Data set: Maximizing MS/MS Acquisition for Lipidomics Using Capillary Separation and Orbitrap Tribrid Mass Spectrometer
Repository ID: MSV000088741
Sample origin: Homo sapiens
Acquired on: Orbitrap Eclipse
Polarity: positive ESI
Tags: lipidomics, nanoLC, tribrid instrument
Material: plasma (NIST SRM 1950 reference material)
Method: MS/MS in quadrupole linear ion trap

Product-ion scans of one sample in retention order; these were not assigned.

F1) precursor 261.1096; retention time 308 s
[80.9680,64] [135.0180,32] [149.0050,61] [159.0641,67]
[159.9921,39] [202.9881,33] [214.9520,37] [218.9990,36]
[237.8871,52] [243.0000,100]

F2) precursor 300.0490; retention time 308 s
[56.9541,24] [81.0120,41] [86.0691,73] [102.0311,59]
[123.0500,100] [143.0780,59] [159.0300,35] [193.1010,45]
[202.1420,60] [216.1850,85]

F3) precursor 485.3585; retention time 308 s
[102.0130,71] [159.9900,24] [184.2111,100] [184.9150,50]
[185.2161,47] [186.1171,44] [203.0960,22] [262.7390,26]
[263.2650,19] [304.2280,34]

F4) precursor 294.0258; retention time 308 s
[57.9750,6] [84.9800,7] [101.0780,21] [102.1131,12]
[156.8380,12] [161.0030,9] [164.0350,100] [201.8940,7]
[203.1250,7] [238.1360,5]

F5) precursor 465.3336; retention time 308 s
[167.0541,30] [226.2600,44] [342.9260,35] [344.8911,26]
[360.8920,53] [362.9000,100] [363.2370,28] [430.8911,26]
[433.0370,25] [433.3450,63]

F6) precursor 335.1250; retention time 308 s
[151.0460,19] [163.8110,31] [164.1640,58] [199.0891,21]
[212.8710,100] [226.1700,19] [243.9771,27] [261.9711,18]
[294.7831,19] [301.2131,21]

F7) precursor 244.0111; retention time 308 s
[54.9481,68] [72.9940,22] [83.1190,78] [84.9670,100]
[102.0790,65] [103.0670,35] [123.0601,19] [159.9940,18]
[164.0460,54] [226.0000,35]

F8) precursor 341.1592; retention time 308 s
[54.8950,12] [73.0141,95] [81.0590,5] [91.0240,89]
[98.9920,100] [143.0050,5] [229.2150,5] [272.9791,11]
[324.9730,31]

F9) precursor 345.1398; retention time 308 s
[99.0110,13] [123.0920,23] [145.0230,24] [189.1040,14]
[204.0651,29] [204.9910,37] [206.1490,34] [222.0980,74]
[223.0260,92] [246.0860,100]

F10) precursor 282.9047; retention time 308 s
[54.9421,11] [88.0851,40] [142.0070,100]

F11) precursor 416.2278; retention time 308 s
[72.9780,16] [91.0660,12] [110.9960,17] [119.1410,65]
[120.0370,31] [123.0830,28] [128.9960,10] [202.1850,49]
[216.1060,100] [345.8200,29]

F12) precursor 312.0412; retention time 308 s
[91.0090,29] [142.1300,13] [202.0620,19] [221.1420,20]
[222.1070,61] [225.0670,23] [226.0331,19] [230.0171,16]
[239.2680,20] [240.0710,100]

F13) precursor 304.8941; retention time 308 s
[81.0721,6] [90.9540,9] [102.1030,17] [123.1000,12]
[142.9910,8] [144.9811,7] [163.9180,100] [202.0470,8]
[215.0950,4]

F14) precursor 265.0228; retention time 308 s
[56.9780,30] [62.0531,20] [81.0470,27] [85.0160,20]
[98.9991,40] [102.1151,100] [123.0411,40] [145.0440,43]
[158.9630,43] [224.0370,21]

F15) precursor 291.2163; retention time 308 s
[56.9970,100] [59.0090,30] [120.9900,32] [142.9430,28]
[149.1191,35] [151.1320,24] [158.9971,22] [160.9640,21]
[220.0481,29] [230.9060,25]

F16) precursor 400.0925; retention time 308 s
[56.9551,12] [70.9950,23] [88.0570,11] [100.9290,12]
[111.0271,20] [129.1271,19] [199.1150,9] [214.8870,46]
[240.9220,32] [258.9540,100]

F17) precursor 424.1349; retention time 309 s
[99.0770,100] [102.0681,8] [203.0000,6] [283.0830,10]
[284.1920,5] [300.8951,22] [352.1181,9]

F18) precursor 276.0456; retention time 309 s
[56.9990,13] [57.9220,11] [85.0090,15] [90.9291,10]
[99.0690,52] [102.1420,15] [202.1301,24] [204.0830,70]
[222.0211,100] [258.1150,10]

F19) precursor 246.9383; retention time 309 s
[54.9210,7] [56.9660,5] [86.0430,5] [100.0701,36]
[130.9820,5] [168.0960,9] [218.9301,4] [224.0480,100]
[229.1991,6]

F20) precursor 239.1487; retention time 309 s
[56.9501,27] [59.0020,53] [80.9900,24] [90.9301,34]
[95.0390,24] [107.0920,23] [161.0900,33] [191.1770,32]
[219.0810,30] [237.0621,100]

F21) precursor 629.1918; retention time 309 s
[102.0420,46] [202.1140,27] [227.0470,36] [245.9870,100]
[302.2440,32] [328.2540,52] [373.1211,29] [385.2161,50]
[446.1560,27] [529.2810,38]

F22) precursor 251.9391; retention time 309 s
[56.9441,71] [59.0530,84] [101.1051,45] [149.0471,43]
[196.1540,36] [200.9490,34] [210.8480,56] [224.1140,36]
[228.8531,74] [235.1270,100]

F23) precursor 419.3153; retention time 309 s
[56.9400,22] [58.0670,11] [71.0580,28] [148.9720,9]
[149.9350,34] [171.0981,100] [172.1201,39] [297.9720,16]
[321.1910,21] [403.3391,13]

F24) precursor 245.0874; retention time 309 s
[83.1000,4] [84.0510,9] [99.0420,5] [100.0290,4]
[145.0560,7] [166.0150,5] [202.0081,5] [203.9940,100]
[222.0390,74] [245.0900,16]

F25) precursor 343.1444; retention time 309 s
[73.0600,8] [81.0230,6] [91.0980,9] [102.0740,7]
[105.0000,10] [123.0610,12] [163.0301,13] [202.0190,61]
[216.0681,5] [220.0681,100]

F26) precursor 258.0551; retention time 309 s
[57.0140,8] [57.9551,51] [100.0460,10] [123.0190,28]
[158.0390,13] [176.1061,12] [186.2181,10] [202.0180,32]
[212.1130,32] [230.0851,100]

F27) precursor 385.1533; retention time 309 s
[73.0080,19] [149.0581,31] [166.9471,23] [220.9240,23]
[223.1300,21] [224.9770,43] [225.9890,22] [226.9590,100]
[239.0511,31] [241.0551,25]

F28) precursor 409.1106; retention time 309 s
[71.0101,5] [210.8210,7] [229.0330,100] [231.0381,12]
[271.0380,60] [272.9420,24] [291.3180,5] [341.2421,10]
[349.1750,5] [391.2520,6]

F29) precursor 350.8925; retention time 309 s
[90.9660,33] [100.9570,38] [123.0590,12] [201.8730,10]
[202.2250,15] [217.1841,13] [228.0940,100] [232.7920,9]
[243.2950,12] [282.8690,28]

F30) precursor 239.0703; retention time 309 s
[56.9390,27] [72.9861,40] [83.0630,18] [91.0920,100]
[95.0810,18] [105.0080,52] [109.1320,19] [123.0360,29]
[163.0300,15] [221.1010,91]

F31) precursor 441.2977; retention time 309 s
[99.0780,100] [102.0640,10] [140.1790,7] [202.1410,4]
[334.9010,9] [341.1390,12] [352.0720,41]

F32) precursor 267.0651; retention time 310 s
[57.0040,36] [81.0680,23] [82.9920,14] [84.9600,75]
[94.9940,19] [99.0080,24] [103.0020,16] [225.9150,36]
[244.0270,100] [249.0300,17]

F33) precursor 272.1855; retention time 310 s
[54.9000,12] [57.9630,40] [81.0820,18] [102.0231,17]
[123.0100,11] [143.1890,13] [164.0511,100] [190.1010,10]
[201.9650,11] [244.0161,15]

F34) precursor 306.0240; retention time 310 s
[72.9630,16] [91.0461,11] [99.0070,100] [113.0391,18]
[163.9710,61] [165.0060,57] [183.0710,49] [190.0411,9]
[201.0150,14] [227.0691,10]

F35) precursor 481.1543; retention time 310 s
[227.1690,78] [228.0590,57] [240.2790,50] [287.2530,67]
[299.0150,100] [301.2970,76] [336.2301,51] [344.6701,51]
[359.7240,82] [380.9361,56]

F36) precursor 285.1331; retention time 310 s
[56.9760,88] [81.0680,67] [84.1160,90] [84.9341,100]
[88.1151,66] [99.0650,88] [142.0410,78] [159.9050,83]
[243.9320,72] [268.9200,91]

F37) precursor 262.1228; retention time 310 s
[99.0281,85] [99.8830,34] [160.0541,47] [202.0440,100]
[203.9950,86] [217.0110,38] [219.9540,60] [222.0720,34]
[225.9290,57] [244.1890,71]

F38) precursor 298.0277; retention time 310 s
[72.9940,42] [88.9410,28] [163.8930,32] [225.8910,31]
[226.1950,36] [226.8690,29] [227.1900,45] [228.0990,100]
[280.1310,40] [282.1460,41]

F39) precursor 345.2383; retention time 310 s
[102.0370,8] [204.0690,29] [222.0490,100]

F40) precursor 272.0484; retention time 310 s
[56.9400,39] [90.9260,34] [95.0231,27] [134.9660,34]
[142.8790,68] [163.1510,33] [175.0070,43] [215.0701,32]
[245.0770,55] [255.1590,100]

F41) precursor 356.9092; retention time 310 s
[73.0021,25] [81.0110,11] [91.0060,100] [143.0220,11]
[216.1351,14] [220.8900,75] [250.1600,11] [285.0630,15]
[286.9190,47] [288.6910,9]

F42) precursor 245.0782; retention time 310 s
[54.9480,4] [83.0460,6] [84.0760,6] [99.0311,6]
[102.0830,5] [144.9810,8] [163.0340,5] [204.0741,100]
[222.0220,84] [227.0680,7]

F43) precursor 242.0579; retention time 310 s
[80.9871,14] [86.0940,52] [88.1090,10] [114.0530,28]
[126.0851,58] [157.9670,94] [159.9310,47] [164.0361,18]
[175.9130,25] [216.0070,100]

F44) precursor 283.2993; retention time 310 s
[54.9501,10] [88.0731,36] [142.0670,100]

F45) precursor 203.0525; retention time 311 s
[84.9811,10] [86.9321,18] [121.0680,24] [123.0481,29]
[135.0431,14] [145.0570,18] [146.0980,24] [148.9830,100]
[187.0941,20] [188.0410,12]

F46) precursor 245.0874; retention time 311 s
[68.9720,62] [84.0740,26] [99.0891,26] [100.9700,23]
[115.1100,100] [161.8401,21] [164.0490,92] [204.0920,54]
[205.1431,64] [223.0081,36]

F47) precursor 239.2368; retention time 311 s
[57.0810,18] [58.9230,18] [73.0631,24] [81.0021,13]
[88.9471,30] [91.0001,70] [95.0021,18] [104.9721,43]
[123.0821,14] [221.0870,100]

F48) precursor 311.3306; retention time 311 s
[56.9880,10] [72.9620,22] [91.0230,16] [111.0570,6]
[221.1060,75] [224.9671,43] [227.0410,5] [239.0121,100]

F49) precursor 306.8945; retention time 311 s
[58.9710,15] [80.9950,15] [90.9700,100] [99.0731,15]
[121.0380,11] [123.1610,9] [148.9550,17] [170.8970,86]
[261.0320,13] [269.0480,9]

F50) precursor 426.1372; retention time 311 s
[101.0080,24] [229.0150,100] [230.8230,17] [271.0381,93]
[284.9370,15] [288.8541,16] [348.9510,22] [349.3170,18]
[385.3221,18] [397.9880,12]

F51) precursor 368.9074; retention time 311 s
[73.0291,5] [91.0220,9] [148.9940,100] [167.0681,85]
[225.0080,7] [280.9580,22] [282.9840,6] [298.9661,98]
[301.0310,13] [327.0771,40]

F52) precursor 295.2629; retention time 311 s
[72.9290,19] [91.0390,28] [202.1130,5] [225.0950,100]
[227.0101,15]

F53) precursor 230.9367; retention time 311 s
[54.8950,27] [56.9071,37] [84.8930,67] [157.0140,33]
[159.1531,43] [166.8691,29] [174.9210,35] [192.9170,42]
[202.8380,51] [212.9810,100]

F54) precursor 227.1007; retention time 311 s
[54.9141,100] [56.9730,6] [69.0100,4] [73.0291,19]
[83.0920,49] [85.0250,16] [90.9940,58] [209.1410,4]

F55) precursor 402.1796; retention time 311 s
[71.0830,69] [148.9570,88] [223.8740,53] [226.0771,99]
[227.0080,67] [228.1080,49] [241.1841,43] [297.9460,100]
[301.0291,49] [387.3671,43]

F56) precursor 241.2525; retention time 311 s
[54.9850,40] [56.9251,100] [70.9630,43] [83.0400,44]
[85.0320,35] [94.9851,32] [96.9631,36] [104.8601,54]
[124.9321,27] [223.1640,36]

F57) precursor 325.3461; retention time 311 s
[56.9831,100] [58.9040,18] [68.9420,28] [71.0820,35]
[81.0611,17] [82.9940,37] [97.0690,42] [111.1440,16]
[149.0060,15] [232.9861,18]

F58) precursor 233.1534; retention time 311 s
[58.9900,48] [69.0421,38] [84.8761,74] [105.0230,51]
[107.1220,38] [119.0840,35] [121.0621,41] [158.9670,100]
[176.9410,40] [204.8610,35]

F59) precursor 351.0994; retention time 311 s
[56.8910,29] [90.9840,85] [100.9950,100] [142.0511,16]
[158.9631,14] [228.0991,49] [233.0590,24] [239.0391,16]
[323.0080,19] [334.2400,15]

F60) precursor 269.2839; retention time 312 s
[54.9151,31] [56.9521,11] [68.9930,7] [80.9771,5]
[83.0880,6] [97.0750,4] [99.0380,100] [111.0991,5]
